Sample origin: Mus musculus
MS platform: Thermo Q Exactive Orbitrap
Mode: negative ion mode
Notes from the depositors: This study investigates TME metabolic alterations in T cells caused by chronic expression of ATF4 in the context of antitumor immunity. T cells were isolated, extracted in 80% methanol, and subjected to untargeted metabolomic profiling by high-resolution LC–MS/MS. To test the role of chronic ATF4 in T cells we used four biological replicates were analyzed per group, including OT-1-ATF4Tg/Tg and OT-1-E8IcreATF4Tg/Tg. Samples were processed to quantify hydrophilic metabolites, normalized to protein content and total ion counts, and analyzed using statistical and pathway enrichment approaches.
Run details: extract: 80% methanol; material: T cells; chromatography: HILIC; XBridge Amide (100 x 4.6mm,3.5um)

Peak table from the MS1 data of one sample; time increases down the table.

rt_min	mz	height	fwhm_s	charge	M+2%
9.97	129.095	4.1e4	60	-	-
9.97	237.061	3.9e4	30	-	-
9.97	144.078	3.6e4	22	-	-
9.97	110.036	3.0e4	15	-	-
10.00	133.008	4.4e5	8	-	-
10.00	177.040	2.1e5	727	-	-
10.00	133.006	1.7e5	22	-	-
10.00	133.004	1.3e5	25	-	-
10.00	243.062	6.5e4	33	-	-
10.00	123.020	5.2e4	12	-	-
10.00	157.123	5.0e4	50	-	-
10.00	138.029	3.7e4	30	-	-
10.00	119.001	3.5e4	18	-	-
10.00	140.972	3.1e4	18	-	-
10.00	116.080	2.8e4	13	-	-
10.03	133.018	5.5e5	26	-	-
10.03	71.014	2.8e5	10	-	-
10.03	259.108	2.5e5	329	-	-
10.03	132.996	1.1e5	30	-	-
10.03	215.017	1.1e5	8	-	-
10.03	104.043	7.6e4	22	-	-
10.03	156.998	6.7e4	38	-	-
10.03	129.934	5.3e4	77	-	-
10.03	255.171	3.4e4	25	-	-
10.03	190.973	3.4e4	10	-	-
10.03	221.103	3.3e4	23	-	-
10.03	94.030	3.1e4	15	-	-
10.03	173.118	3.0e4	56	-	-
10.03	115.940	2.8e4	10	-	-
10.06	165.075	5.7e5	289	-	-
10.06	130.091	5.6e5	140	-	-
10.06	120.038	5.2e5	58	-	-
10.06	119.039	1.0e5	169	-	-
10.06	132.994	7.4e4	22	-	-
10.06	269.212	7.2e4	113	-	-
10.06	252.973	5.5e4	15	-	-
10.06	187.134	5.1e4	58	-	-
10.06	214.048	5.0e4	18	-	-
10.06	85.066	4.2e4	145	-	-
10.06	179.082	3.8e4	67	-	-
